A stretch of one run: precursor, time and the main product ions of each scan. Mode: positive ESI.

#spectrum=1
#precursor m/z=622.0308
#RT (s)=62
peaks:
126.001=0.01
245.943=0.01
269.938=0.02
274.935=0.01
287.952=0.02
289.948=0.02
290.932=0.01
291.949=0.01
311.956=0.01
329.963=0.01
331.958=0.03
333.952=0.01
336.952=0.01
351.960=0.01
353.960=0.01
393.970=0.05
395.966=0.01
413.978=0.03
415.970=0.03
416.963=0.01
455.986=0.02
457.988=0.01
475.991=0.04
477.990=0.05
540.005=0.15
541.006=0.02
558.019=0.04
622.029=1.00
$$$$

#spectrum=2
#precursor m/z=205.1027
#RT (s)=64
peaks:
91.064=0.10
115.063=0.33
116.066=0.08
117.067=0.26
118.073=1.00
119.076=0.06
127.060=0.03
130.072=0.27
131.076=0.07
132.087=0.19
141.066=0.04
142.072=0.25
143.080=0.57
144.086=0.32
146.066=0.43
147.070=0.06
155.067=0.06
159.098=0.07
160.086=0.03
170.066=0.14
188.076=0.04
$$$$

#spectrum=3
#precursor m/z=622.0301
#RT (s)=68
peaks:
245.946=0.02
246.929=0.01
247.937=0.01
269.941=0.02
274.939=0.01
289.947=0.02
290.932=0.01
291.942=0.02
311.952=0.02
329.962=0.01
331.957=0.03
333.953=0.01
349.964=0.01
351.962=0.02
373.975=0.01
393.970=0.04
395.965=0.01
413.980=0.03
415.974=0.04
455.987=0.03
457.988=0.01
475.995=0.04
477.987=0.07
478.986=0.02
540.006=0.17
541.008=0.02
558.016=0.06
622.029=1.00
$$$$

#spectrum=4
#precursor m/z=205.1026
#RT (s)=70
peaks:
91.062=0.11
103.062=0.03
115.062=0.32
116.065=0.04
117.066=0.28
118.073=1.00
119.078=0.06
128.057=0.02
130.073=0.24
131.076=0.03
132.087=0.19
133.088=0.02
141.064=0.02
142.072=0.22
143.079=0.59
144.085=0.26
145.087=0.04
146.067=0.37
147.070=0.04
155.066=0.02
159.098=0.11
160.083=0.02
170.067=0.10
171.069=0.02
188.077=0.04
$$$$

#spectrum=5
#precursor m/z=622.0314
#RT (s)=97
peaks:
245.941=0.01
267.944=0.01
269.939=0.01
274.935=0.01
287.948=0.01
289.945=0.03
290.932=0.01
309.955=0.01
311.956=0.01
329.961=0.01
331.957=0.03
333.947=0.01
349.960=0.01
351.962=0.01
353.957=0.01
371.963=0.01
393.970=0.04
395.968=0.01
413.979=0.02
415.971=0.03
455.990=0.03
457.983=0.02
475.991=0.04
477.988=0.06
540.004=0.17
541.007=0.03
558.016=0.04
622.029=1.00
$$$$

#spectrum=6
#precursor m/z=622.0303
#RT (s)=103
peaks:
125.998=0.01
186.967=0.01
245.940=0.02
247.938=0.01
267.950=0.02
269.939=0.02
274.937=0.01
287.951=0.02
289.950=0.02
290.932=0.01
291.946=0.01
311.951=0.01
329.961=0.01
331.958=0.03
349.968=0.01
351.963=0.01
373.972=0.01
393.974=0.04
413.978=0.03
415.974=0.03
455.987=0.02
457.986=0.01
475.990=0.04
477.988=0.06
540.007=0.14
541.006=0.02
558.018=0.06
622.031=1.00
$$$$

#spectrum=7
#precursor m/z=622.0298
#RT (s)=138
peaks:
125.998=0.01
267.946=0.01
268.987=0.01
269.943=0.01
287.958=0.01
289.950=0.02
290.935=0.01
291.946=0.01
309.952=0.01
311.953=0.01
329.962=0.01
331.958=0.02
333.949=0.01
349.966=0.01
351.965=0.02
353.960=0.01
393.975=0.05
413.977=0.03
415.978=0.03
455.986=0.03
457.985=0.01
475.993=0.03
477.990=0.06
478.990=0.01
540.004=0.19
541.007=0.01
558.017=0.05
622.031=1.00
$$$$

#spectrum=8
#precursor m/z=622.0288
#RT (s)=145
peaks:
171.085=0.01
242.123=0.01
244.136=0.03
245.945=0.01
267.950=0.01
269.943=0.02
274.936=0.01
287.953=0.02
289.950=0.02
290.932=0.01
291.943=0.01
329.960=0.01
331.957=0.03
341.183=0.02
349.964=0.01
351.963=0.02
353.957=0.01
373.966=0.01
393.971=0.05
413.979=0.03
415.979=0.02
455.989=0.02
475.991=0.04
477.988=0.07
540.005=0.19
541.007=0.02
558.015=0.05
622.029=1.00
$$$$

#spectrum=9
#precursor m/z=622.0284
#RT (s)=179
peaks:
143.090=0.01
171.084=0.01
229.158=0.02
267.949=0.03
269.954=0.01
274.939=0.02
287.954=0.02
289.945=0.02
290.932=0.01
291.941=0.01
309.953=0.01
326.206=0.04
331.957=0.03
349.969=0.01
351.961=0.03
393.971=0.05
395.967=0.01
413.979=0.04
415.974=0.05
439.285=0.01
455.990=0.03
475.993=0.03
477.989=0.06
478.987=0.01
540.006=0.15
541.009=0.02
558.018=0.06
622.030=1.00
$$$$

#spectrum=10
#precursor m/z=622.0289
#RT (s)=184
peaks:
127.095=0.01
211.153=0.02
229.158=0.02
245.941=0.01
267.948=0.01
269.942=0.02
287.952=0.02
289.949=0.02
290.931=0.01
291.947=0.01
309.962=0.01
326.205=0.02
329.962=0.01
331.958=0.03
349.968=0.01
351.969=0.01
373.970=0.01
393.971=0.04
413.979=0.03
415.976=0.02
455.990=0.02
475.994=0.02
477.988=0.07
478.987=0.01
540.005=0.16
541.007=0.02
558.018=0.04
622.029=1.00
$$$$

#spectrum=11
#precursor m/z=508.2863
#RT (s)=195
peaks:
120.089=0.19
127.094=0.19
130.093=0.09
136.083=0.49
147.052=0.06
147.118=0.21
155.088=0.71
183.154=0.36
211.148=0.09
217.138=0.66
218.142=0.07
224.142=0.08
226.160=0.14
229.158=0.07
233.134=0.27
240.175=0.16
244.169=1.00
245.139=0.18
252.138=0.31
261.129=0.22
302.163=0.08
304.698=0.23
337.225=0.84
338.229=0.16
365.219=0.50
366.224=0.14
484.289=0.10
485.294=0.07
$$$$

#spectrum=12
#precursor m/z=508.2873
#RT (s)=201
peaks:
120.088=0.13
129.110=0.07
130.094=0.06
136.082=0.25
147.118=0.06
155.089=0.55
156.089=0.08
183.154=0.26
211.151=0.08
217.139=0.51
226.159=0.13
233.135=0.19
240.177=0.14
244.171=1.00
245.137=0.17
252.139=0.28
253.146=0.06
261.129=0.20
302.160=0.07
304.700=0.11
305.197=0.08
337.225=0.83
338.228=0.21
365.221=0.32
366.223=0.08
399.204=0.07
454.303=0.07
484.291=0.06
$$$$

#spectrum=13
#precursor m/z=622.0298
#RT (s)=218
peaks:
120.090=0.02
125.997=0.01
171.083=0.03
189.092=0.01
233.169=0.01
245.939=0.01
261.164=0.01
269.943=0.01
274.934=0.01
279.173=0.01
287.953=0.01
289.946=0.02
290.932=0.01
309.951=0.01
318.162=0.01
331.957=0.03
351.963=0.03
393.972=0.04
413.978=0.03
415.974=0.03
449.240=0.02
455.985=0.03
475.996=0.04
477.988=0.06
540.006=0.16
541.005=0.02
558.014=0.06
622.030=1.00
$$$$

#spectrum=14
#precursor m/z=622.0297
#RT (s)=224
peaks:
189.093=0.01
245.941=0.01
263.146=0.01
267.947=0.01
269.945=0.01
287.948=0.02
289.949=0.02
292.930=0.01
309.960=0.01
311.951=0.01
318.182=0.02
331.958=0.03
333.954=0.01
351.965=0.02
352.954=0.01
353.959=0.01
393.973=0.05
411.986=0.01
413.982=0.02
415.976=0.04
455.989=0.04
457.982=0.01
475.993=0.03
477.991=0.06
540.004=0.20
541.011=0.02
558.018=0.06
622.031=1.00
$$$$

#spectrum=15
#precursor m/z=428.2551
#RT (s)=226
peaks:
153.112=0.06
155.091=0.06
169.139=0.31
171.118=0.36
181.104=0.11
184.144=0.09
197.133=0.57
199.113=0.63
236.151=0.07
263.143=0.53
264.146=0.09
268.205=0.05
279.171=0.05
280.170=0.26
296.201=0.48
297.206=0.05
298.181=1.00
299.183=0.18
325.222=0.06
360.195=0.12
367.269=0.07
369.250=0.22
370.257=0.08
379.238=0.06
395.262=0.10
397.245=0.57
398.246=0.11
399.246=0.05
$$$$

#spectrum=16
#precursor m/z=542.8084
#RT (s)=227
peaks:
119.089=0.09
153.109=0.05
169.139=0.23
171.123=0.05
195.091=0.04
197.134=0.29
198.137=0.05
199.120=0.04
212.109=0.05
213.095=0.07
217.142=0.04
230.119=0.35
231.122=0.07
263.143=1.00
264.145=0.25
280.170=0.05
296.200=0.28
297.202=0.04
298.179=0.15
331.166=0.11
360.194=0.56
361.197=0.11
369.250=0.05
379.232=0.05
384.194=0.06
395.268=0.06
397.243=0.06
509.274=0.04
$$$$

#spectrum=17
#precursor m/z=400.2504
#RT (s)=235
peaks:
112.096=0.20
127.099=0.24
169.117=0.52
186.143=0.29
197.108=0.45
214.134=1.00
217.141=0.31
310.207=0.21
311.188=0.23
$$$$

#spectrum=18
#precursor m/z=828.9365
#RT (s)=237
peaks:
115.095=0.06
120.090=0.05
198.127=0.06
209.099=0.11
217.137=0.05
226.127=0.31
244.135=0.41
245.134=0.06
263.143=0.11
296.166=0.05
306.143=0.05
323.174=0.13
341.185=1.00
342.190=0.29
377.217=0.05
395.231=0.13
406.208=0.14
434.208=0.23
435.210=0.05
436.257=0.07
488.255=0.06
526.269=0.12
531.254=0.07
616.346=0.06
644.339=0.05
645.344=0.06
673.340=0.10
674.340=0.08
$$$$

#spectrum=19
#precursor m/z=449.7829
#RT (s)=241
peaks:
112.095=0.11
120.091=0.05
140.089=0.05
142.105=0.13
154.104=0.04
155.089=0.12
156.103=0.05
157.115=0.08
169.115=0.27
183.154=0.10
186.141=0.05
197.109=0.25
214.136=0.30
216.138=0.07
217.139=0.11
231.176=0.08
266.161=0.03
274.155=0.04
294.160=0.06
311.186=0.10
371.205=0.04
413.230=0.33
414.238=0.08
430.258=1.00
431.260=0.27
432.259=0.04
441.226=0.12
442.228=0.04
$$$$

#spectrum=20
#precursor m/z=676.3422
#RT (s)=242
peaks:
120.089=0.07
129.109=0.06
166.093=0.05
169.140=0.10
181.104=0.08
189.094=0.04
197.135=0.04
201.112=0.08
209.097=0.08
217.138=0.13
226.159=0.24
229.108=0.09
245.134=0.09
263.142=1.00
264.146=0.17
326.175=0.13
358.162=0.06
371.212=0.04
374.176=0.05
376.172=0.22
389.218=0.09
390.225=0.04
417.224=0.05
431.219=0.08
489.235=0.05
585.336=0.04
633.342=0.06
$$$$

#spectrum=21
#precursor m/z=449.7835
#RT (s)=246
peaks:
112.095=0.10
118.094=0.03
120.091=0.04
127.093=0.07
142.105=0.11
154.103=0.04
155.090=0.07
156.102=0.05
157.115=0.06
169.114=0.14
183.155=0.12
186.141=0.04
197.109=0.20
211.148=0.04
214.135=0.23
215.136=0.04
217.137=0.10
231.176=0.07
274.160=0.04
294.160=0.06
302.155=0.03
311.188=0.10
413.229=0.27
414.233=0.07
430.256=1.00
431.260=0.23
441.225=0.12
442.240=0.03
$$$$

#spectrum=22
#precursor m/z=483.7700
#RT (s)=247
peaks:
120.087=0.04
140.078=0.16
169.139=0.53
170.140=0.06
171.151=0.05
185.101=0.07
197.135=0.57
198.137=0.05
263.142=1.00
264.146=0.19
268.207=0.07
292.133=0.14
294.186=0.15
296.201=0.66
297.201=0.14
310.145=0.24
311.144=0.05
360.194=0.34
361.199=0.09
365.250=0.06
367.272=0.12
381.215=0.25
382.218=0.05
393.252=0.15
395.267=0.35
396.269=0.12
409.210=0.30
410.205=0.08
$$$$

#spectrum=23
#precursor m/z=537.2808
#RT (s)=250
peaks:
120.090=0.10
129.110=0.30
136.083=0.18
169.139=0.30
181.131=0.09
197.136=0.13
209.101=0.08
213.130=0.13
217.139=0.26
226.161=0.47
240.139=0.18
241.123=0.07
245.134=0.22
246.136=0.10
254.156=0.07
263.142=1.00
264.150=0.13
274.160=0.10
306.221=0.25
307.224=0.07
326.175=0.23
327.189=0.07
355.200=0.07
360.194=0.09
361.220=0.07
371.190=0.13
372.177=0.09
389.196=0.15
$$$$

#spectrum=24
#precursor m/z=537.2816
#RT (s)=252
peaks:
120.089=0.09
129.110=0.24
136.082=0.13
166.091=0.08
169.140=0.30
195.120=0.16
197.133=0.17
209.097=0.09
213.130=0.10
215.133=0.08
217.137=0.32
226.158=0.50
231.154=0.08
240.142=0.21
245.133=0.31
254.153=0.08
258.151=0.08
263.142=1.00
264.148=0.22
306.219=0.20
307.225=0.12
326.169=0.18
371.182=0.28
372.174=0.08
376.174=0.12
389.200=0.21
390.208=0.08
486.246=0.09
$$$$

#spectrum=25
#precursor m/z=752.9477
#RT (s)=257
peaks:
126.063=0.02
167.122=0.02
169.138=0.02
183.155=0.02
195.120=0.03
197.135=0.03
211.150=0.05
263.143=0.60
264.147=0.09
265.150=0.02
296.200=0.02
308.201=0.05
312.197=0.02
360.194=1.00
361.197=0.24
362.198=0.03
391.236=0.02
395.273=0.02
409.244=0.05
410.241=0.02
459.255=0.02
474.286=0.02
537.300=0.03
620.333=0.03
638.352=0.04
639.356=0.02
650.387=0.02
751.432=0.02
$$$$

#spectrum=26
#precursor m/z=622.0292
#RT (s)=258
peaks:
245.943=0.01
267.945=0.01
269.937=0.02
287.953=0.02
289.947=0.02
290.932=0.01
291.943=0.01
331.955=0.03
333.957=0.01
351.968=0.01
353.965=0.01
371.975=0.01
373.968=0.01
391.983=0.01
393.969=0.05
395.962=0.01
411.983=0.01
413.978=0.03
415.976=0.04
416.958=0.01
455.990=0.03
457.983=0.01
475.992=0.04
477.988=0.06
540.005=0.21
541.008=0.03
558.018=0.06
622.029=1.00
$$$$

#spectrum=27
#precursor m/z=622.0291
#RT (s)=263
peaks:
245.943=0.01
246.925=0.01
248.982=0.01
267.946=0.02
269.946=0.01
289.948=0.02
290.934=0.02
291.941=0.01
292.931=0.01
311.954=0.01
329.967=0.01
331.956=0.03
351.965=0.02
373.967=0.01
393.971=0.03
395.967=0.01
411.984=0.01
413.977=0.03
415.976=0.02
455.986=0.03
457.982=0.02
475.992=0.04
477.987=0.06
478.983=0.01
540.006=0.15
541.009=0.02
558.015=0.04
622.030=1.00
$$$$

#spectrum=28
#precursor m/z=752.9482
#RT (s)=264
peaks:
167.124=0.02
183.154=0.02
195.117=0.03
197.134=0.04
211.149=0.05
263.143=0.61
264.145=0.09
296.204=0.03
308.202=0.06
360.194=1.00
361.198=0.23
362.200=0.03
391.233=0.02
409.248=0.03
415.747=0.02
416.256=0.02
424.748=0.02
459.264=0.02
522.327=0.02
537.302=0.03
638.354=0.05
734.418=0.02
751.443=0.03
$$$$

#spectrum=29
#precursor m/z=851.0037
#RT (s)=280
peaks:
169.139=0.46
183.156=0.14
197.133=0.11
211.150=0.24
231.176=0.44
310.215=0.10
324.231=0.13
338.138=0.50
339.142=0.07
367.233=0.08
409.211=0.63
410.215=0.11
437.205=1.00
438.208=0.26
441.308=0.36
442.312=0.07
461.268=0.13
461.771=0.06
496.809=0.06
510.805=0.08
517.819=0.07
522.294=0.06
550.287=0.21
551.290=0.10
607.315=0.08
615.877=0.09
630.845=0.09
683.395=0.06
$$$$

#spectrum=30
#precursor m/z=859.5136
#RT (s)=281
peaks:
169.140=0.54
183.155=0.18
197.135=0.13
211.151=0.27
231.176=0.56
241.089=0.08
310.215=0.08
324.232=0.20
338.140=0.50
339.140=0.08
367.236=0.07
409.212=0.60
410.214=0.14
437.204=1.00
438.206=0.30
441.310=0.41
442.312=0.09
461.272=0.11
510.808=0.06
511.306=0.07
517.813=0.08
518.316=0.07
550.290=0.30
551.293=0.09
607.310=0.12
616.384=0.07
616.855=0.07
630.841=0.08
$$$$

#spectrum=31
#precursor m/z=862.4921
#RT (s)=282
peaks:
169.138=0.44
170.143=0.09
183.155=0.22
197.133=0.14
211.149=0.37
231.175=0.66
282.223=0.07
310.209=0.07
324.230=0.20
338.137=0.44
339.137=0.11
409.209=0.53
410.213=0.13
437.203=1.00
438.205=0.34
439.209=0.07
441.308=0.45
442.311=0.11
449.239=0.08
461.272=0.08
517.818=0.06
550.285=0.23
551.289=0.13
607.310=0.12
615.874=0.08
617.345=0.07
711.394=0.06
862.492=0.26
$$$$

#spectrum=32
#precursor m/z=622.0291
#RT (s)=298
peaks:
247.935=0.01
248.923=0.01
269.943=0.01
274.933=0.01
287.952=0.02
289.943=0.02
290.930=0.01
311.952=0.01
329.964=0.01
331.953=0.03
351.962=0.03
353.957=0.01
391.978=0.01
393.973=0.04
411.982=0.01
413.980=0.03
415.974=0.04
455.985=0.02
457.985=0.01
475.994=0.04
476.984=0.01
477.986=0.07
478.990=0.02
540.006=0.18
541.009=0.02
558.018=0.04
559.007=0.01
622.029=1.00
$$$$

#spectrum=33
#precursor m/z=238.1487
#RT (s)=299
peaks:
109.073=0.09
119.094=0.05
121.096=0.04
135.110=0.04
136.119=0.20
148.083=0.19
149.087=0.04
150.131=0.05
162.100=0.04
178.129=1.00
179.131=0.07
238.149=0.08
$$$$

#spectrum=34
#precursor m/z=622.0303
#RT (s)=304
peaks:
204.979=0.01
248.931=0.01
269.943=0.01
274.934=0.02
287.956=0.02
289.949=0.02
290.928=0.01
311.953=0.01
329.969=0.01
331.956=0.02
333.946=0.02
349.967=0.01
351.968=0.01
353.954=0.01
373.969=0.01
391.983=0.01
393.971=0.04
411.985=0.01
413.979=0.02
415.973=0.04
455.990=0.03
457.983=0.01
475.991=0.03
477.989=0.06
540.005=0.18
541.013=0.02
558.018=0.05
622.030=1.00
$$$$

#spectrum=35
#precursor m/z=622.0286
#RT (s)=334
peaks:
247.937=0.01
267.947=0.01
269.947=0.01
274.934=0.02
285.961=0.01
287.953=0.02
289.946=0.02
291.944=0.01
292.934=0.01
309.954=0.01
311.951=0.01
329.961=0.01
331.955=0.03
351.967=0.03
373.972=0.01
391.975=0.01
393.970=0.04
413.979=0.03
415.973=0.02
455.987=0.02
475.986=0.04
477.994=0.06
540.007=0.13
541.011=0.03
558.018=0.06
559.015=0.01
622.030=1.00
$$$$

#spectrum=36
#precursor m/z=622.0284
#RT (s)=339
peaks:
247.933=0.01
269.944=0.01
274.933=0.02
287.948=0.01
289.948=0.02
290.937=0.01
291.942=0.01
329.965=0.01
331.956=0.02
333.948=0.01
349.967=0.01
351.968=0.02
353.960=0.01
393.973=0.04
413.979=0.03
415.978=0.02
455.989=0.04
457.984=0.01
475.992=0.05
477.992=0.05
540.005=0.16
541.007=0.02
558.015=0.07
622.029=1.00
$$$$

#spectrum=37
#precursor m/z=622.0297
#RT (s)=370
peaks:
274.936=0.02
287.948=0.02
289.949=0.03
290.930=0.01
311.954=0.02
329.962=0.01
331.958=0.03
333.953=0.01
351.965=0.02
352.943=0.01
353.962=0.01
393.971=0.05
395.972=0.01
413.976=0.04
415.975=0.04
455.993=0.03
457.982=0.01
475.992=0.04
477.989=0.08
540.005=0.19
541.004=0.03
558.014=0.05
562.271=0.01
622.029=1.00
$$$$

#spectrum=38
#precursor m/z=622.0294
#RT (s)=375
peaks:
269.944=0.02
274.935=0.01
287.952=0.01
288.931=0.01
289.946=0.03
290.935=0.01
309.953=0.01
329.966=0.01
331.960=0.02
351.963=0.03
393.971=0.05
413.980=0.03
415.974=0.03
455.985=0.02
457.981=0.01
475.990=0.03
477.990=0.06
540.004=0.14
541.006=0.02
558.015=0.06
622.029=1.00
$$$$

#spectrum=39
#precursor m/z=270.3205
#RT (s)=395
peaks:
156.186=0.05
158.197=0.24
270.321=1.00
$$$$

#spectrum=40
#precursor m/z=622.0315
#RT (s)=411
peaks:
126.000=0.01
245.939=0.01
247.938=0.01
269.946=0.01
274.937=0.02
287.952=0.02
289.949=0.02
290.932=0.01
311.952=0.02
329.961=0.01
331.955=0.04
333.952=0.01
351.965=0.02
353.958=0.01
373.965=0.01
393.971=0.04
395.969=0.01
413.979=0.02
415.971=0.02
416.960=0.01
455.985=0.02
457.984=0.02
475.997=0.04
477.988=0.06
540.007=0.13
541.005=0.02
558.017=0.04
622.029=1.00
$$$$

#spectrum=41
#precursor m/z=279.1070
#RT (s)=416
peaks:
105.041=0.06
152.070=0.20
153.075=0.06
165.075=0.26
166.081=0.13
167.091=1.00
168.096=0.14
176.068=0.11
177.075=0.44
178.084=0.69
179.088=0.20
180.092=0.04
194.076=0.22
195.085=0.70
196.088=0.07
205.078=0.20
206.079=0.07
223.081=0.21
224.122=0.06
$$$$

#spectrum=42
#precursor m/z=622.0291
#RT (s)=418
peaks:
125.998=0.02
287.960=0.01
289.946=0.04
290.933=0.02
329.960=0.02
331.957=0.04
349.967=0.02
351.965=0.02
393.971=0.05
413.978=0.03
415.976=0.03
455.989=0.04
457.987=0.02
476.000=0.03
477.989=0.07
540.005=0.17
541.007=0.02
558.015=0.05
622.030=1.00
$$$$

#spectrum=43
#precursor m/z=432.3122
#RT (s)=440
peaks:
119.092=0.07
172.118=0.15
200.112=0.19
201.114=0.04
218.124=0.41
219.125=0.09
246.119=0.06
264.131=0.08
386.307=1.00
387.309=0.35
388.311=0.05
432.313=0.11
$$$$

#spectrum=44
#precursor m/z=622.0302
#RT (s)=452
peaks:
245.945=0.02
247.933=0.02
267.944=0.01
269.945=0.02
289.951=0.02
290.940=0.01
291.942=0.02
329.958=0.02
331.957=0.03
349.967=0.02
351.962=0.02
352.950=0.01
393.972=0.04
395.969=0.01
413.975=0.03
415.976=0.02
455.988=0.04
457.986=0.01
475.995=0.04
477.990=0.10
540.006=0.17
541.010=0.02
558.016=0.06
622.030=1.00
$$$$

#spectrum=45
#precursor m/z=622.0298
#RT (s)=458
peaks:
269.945=0.02
287.952=0.02
289.948=0.02
290.936=0.01
329.964=0.02
331.962=0.03
351.970=0.01
352.948=0.01
393.970=0.05
413.976=0.03
415.978=0.02
455.991=0.03
457.982=0.02
475.991=0.05
477.991=0.07
540.005=0.18
541.009=0.03
558.017=0.06
622.029=1.00
$$$$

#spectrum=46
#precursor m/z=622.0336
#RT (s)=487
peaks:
269.939=0.02
287.951=0.01
289.949=0.03
290.934=0.02
331.959=0.03
333.951=0.02
351.966=0.02
353.960=0.02
393.971=0.03
413.977=0.04
415.974=0.03
455.990=0.03
475.999=0.04
477.990=0.07
478.987=0.02
540.006=0.16
541.003=0.02
558.018=0.05
622.032=1.00
$$$$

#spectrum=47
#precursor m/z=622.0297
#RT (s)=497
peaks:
287.949=0.03
289.944=0.03
290.933=0.02
291.942=0.01
311.951=0.02
331.958=0.03
351.965=0.02
352.954=0.02
393.974=0.02
413.977=0.03
415.972=0.02
455.986=0.04
475.988=0.03
477.991=0.05
540.001=0.18
541.001=0.02
558.016=0.04
622.029=1.00
$$$$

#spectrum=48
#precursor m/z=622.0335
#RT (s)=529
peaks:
125.998=0.02
269.945=0.01
274.940=0.02
287.951=0.02
291.941=0.01
292.929=0.02
331.954=0.03
351.959=0.01
353.956=0.01
393.971=0.03
395.966=0.01
413.974=0.04
415.971=0.02
455.988=0.03
475.999=0.02
477.989=0.04
540.007=0.15
541.010=0.02
558.013=0.05
622.029=1.00
$$$$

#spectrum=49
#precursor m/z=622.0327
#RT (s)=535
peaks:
269.942=0.01
287.955=0.02
289.946=0.02
290.936=0.02
291.944=0.02
329.961=0.02
331.957=0.04
349.968=0.01
351.967=0.02
353.958=0.01
373.961=0.01
393.970=0.05
411.984=0.01
413.980=0.03
415.979=0.03
455.989=0.03
475.995=0.03
477.991=0.07
540.007=0.16
541.005=0.03
558.018=0.07
622.031=1.00
$$$$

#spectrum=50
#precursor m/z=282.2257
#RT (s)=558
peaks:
106.073=0.02
134.104=0.31
135.107=0.04
170.103=0.01
210.133=0.10
211.141=0.11
212.143=0.02
224.147=0.01
282.226=1.00
$$$$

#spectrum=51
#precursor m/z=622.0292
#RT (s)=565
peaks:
227.933=0.01
269.946=0.03
287.947=0.01
289.947=0.02
290.941=0.01
291.941=0.01
311.953=0.01
329.967=0.02
331.959=0.04
351.959=0.02
393.973=0.05
413.980=0.03
415.969=0.02
455.987=0.02
457.984=0.01
475.991=0.05
477.989=0.06
540.005=0.15
541.006=0.03
558.020=0.04
559.019=0.01
622.029=1.00
$$$$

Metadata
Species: Xanthomonas retroflexus and Paenibacillus amylolyticus
Acquired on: microTOF LC
Study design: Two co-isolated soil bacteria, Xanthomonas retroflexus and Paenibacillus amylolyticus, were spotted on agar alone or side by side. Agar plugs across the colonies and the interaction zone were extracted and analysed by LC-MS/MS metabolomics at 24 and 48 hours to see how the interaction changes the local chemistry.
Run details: time: 24 h; extract: pooled methanol, butanol and ethyl acetate; treatment: co-culture interaction zone; medium: 50% tryptic soy agar
Data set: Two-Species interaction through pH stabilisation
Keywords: Metabolomics, Bacteria
